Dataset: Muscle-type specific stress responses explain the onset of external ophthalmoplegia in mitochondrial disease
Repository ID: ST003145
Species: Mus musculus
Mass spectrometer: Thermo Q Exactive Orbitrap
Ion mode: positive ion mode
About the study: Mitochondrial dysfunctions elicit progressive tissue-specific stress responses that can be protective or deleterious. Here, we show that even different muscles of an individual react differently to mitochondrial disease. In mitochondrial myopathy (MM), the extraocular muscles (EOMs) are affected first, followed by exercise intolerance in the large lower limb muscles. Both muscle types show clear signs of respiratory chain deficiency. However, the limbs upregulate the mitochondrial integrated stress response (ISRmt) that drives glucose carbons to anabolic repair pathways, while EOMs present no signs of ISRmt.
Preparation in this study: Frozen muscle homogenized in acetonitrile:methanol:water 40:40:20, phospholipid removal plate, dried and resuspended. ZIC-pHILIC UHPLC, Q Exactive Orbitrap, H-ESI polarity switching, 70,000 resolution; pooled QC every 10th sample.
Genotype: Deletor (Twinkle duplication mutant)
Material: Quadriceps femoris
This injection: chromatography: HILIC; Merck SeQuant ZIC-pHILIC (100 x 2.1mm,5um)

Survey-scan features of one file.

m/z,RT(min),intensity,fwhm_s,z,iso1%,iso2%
295.080,10.33,6.5e5,5,-,-,-
97.040,10.33,5.3e5,29,-,-,-
102.128,10.33,4.6e5,7,-,-,-
115.063,10.33,4.4e5,5,-,-,-
377.099,10.35,1.8e6,7,-,-,-
190.119,10.35,1.5e6,7,-,-,-
326.108,10.35,1.3e6,8,-,-,-
343.165,10.35,1.1e6,13,-,-,-
190.071,10.35,7.1e5,5,-,-,-
364.064,10.35,7.1e5,6,-,-,-
290.087,10.35,7.0e5,7,-,-,-
258.110,10.35,6.1e5,7,-,-,-
202.180,10.35,4.9e5,9,-,-,-
116.107,10.35,2.3e5,7,-,-,-
250.051,10.37,1.8e6,10,-,-,-
58.065,10.37,4.2e5,9,-,-,-
69.045,10.37,3.1e5,48,-,-,-
132.240,10.39,5.5e5,7,-,-,-
303.026,10.40,1.6e6,9,-,-,-
59.061,10.40,1.3e6,20,-,-,-
223.973,10.40,8.0e5,7,-,-,-
57.045,10.40,3.9e5,5,-,-,-
288.075,10.40,3.5e5,20,-,-,-
104.071,10.42,2.7e6,9,-,-,-
88.076,10.42,1.6e6,14,-,-,-
82.052,10.42,1.6e6,12,-,-,-
222.030,10.42,1.4e6,6,-,-,-
81.045,10.42,8.1e5,17,-,-,-
86.096,10.42,2.0e5,17,-,-,-
136.022,10.44,5.2e5,9,-,-,-
251.185,10.44,4.3e5,75,-,-,-
72.044,10.44,3.8e5,6,-,-,-
227.099,10.46,2.4e6,12,-,-,-
438.202,10.46,2.1e6,19,-,-,-
534.198,10.46,7.6e5,8,-,-,-
266.067,10.46,5.1e5,13,-,-,-
227.479,10.46,3.6e5,12,-,-,-
182.093,10.46,3.4e5,12,-,-,-
164.082,10.48,2.9e6,13,1,10,-
491.177,10.48,1.9e6,13,1,34,-
309.060,10.48,1.0e6,13,-,-,-
148.067,10.48,1.0e6,6,-,-,-
56.778,10.48,9.9e5,13,-,-,-
358.183,10.48,8.5e5,14,-,-,-
95.060,10.48,8.5e5,10,-,-,-
152.082,10.48,7.8e5,10,-,-,-
114.562,10.48,7.3e5,9,-,-,-
149.058,10.48,5.2e5,8,-,-,-
226.749,10.48,3.9e5,12,-,-,-
226.840,10.48,3.8e5,12,-,-,-
131.034,10.48,3.5e5,8,-,-,-
138.066,10.48,3.4e5,13,-,-,-
139.050,10.48,2.6e5,10,-,-,-
410.180,10.50,1.7e6,10,1,20,-
249.096,10.50,1.1e6,17,-,-,-
192.077,10.50,7.7e5,12,-,-,-
122.071,10.50,7.7e5,10,-,-,-
442.170,10.50,6.9e5,8,-,-,-
211.085,10.50,3.4e5,13,-,-,-
55.018,10.50,2.4e5,9,-,-,-
94.052,10.50,2.2e5,8,-,-,-
497.211,10.52,7.2e5,7,-,-,-
319.120,10.52,6.7e5,14,-,-,-
254.019,10.52,4.6e5,12,-,-,-
146.071,10.52,4.2e5,15,-,-,-
272.100,10.52,3.8e5,12,-,-,-
529.131,10.52,2.4e5,12,-,-,-
227.207,10.54,1.4e6,12,-,-,-
102.091,10.54,3.7e5,16,-,-,-
195.088,10.54,2.5e5,20,-,-,-
180.077,10.56,1.3e6,14,-,-,-
227.132,10.56,1.0e6,10,-,-,-
58.065,10.56,4.8e5,12,-,-,-
439.205,10.56,4.2e5,19,-,-,-
230.122,10.56,3.7e5,12,-,-,-
89.071,10.56,2.9e5,7,-,-,-
87.044,10.58,1.3e6,8,-,-,-
86.060,10.58,1.2e6,10,-,-,-
72.044,10.58,9.8e5,10,-,-,-
100.076,10.58,4.9e5,33,-,-,-
128.071,10.58,2.1e5,9,-,-,-
132.072,10.60,1.3e6,14,-,-,-
140.143,10.60,1.8e5,7,-,-,-
146.118,10.62,6.7e5,13,-,-,-
362.086,10.62,6.1e5,13,-,-,-
384.115,10.62,5.6e5,8,-,-,-
482.198,10.62,3.0e5,6,-,-,-
132.066,10.62,1.8e5,14,-,-,-
204.227,10.62,1.5e5,7,-,-,-
134.045,10.64,2.6e6,5,-,-,-
242.077,10.64,1.2e6,9,-,-,-
249.108,10.64,4.7e5,9,-,-,-
123.040,10.64,4.7e5,32,-,-,-
144.066,10.64,4.0e5,8,-,-,-
208.064,10.64,3.1e5,8,-,-,-
309.227,10.64,2.3e5,28,-,-,-
302.135,10.64,1.7e5,9,-,-,-
184.181,10.64,1.4e5,24,-,-,-
562.095,10.66,6.5e5,10,-,-,-
124.087,10.66,3.3e5,41,-,-,-
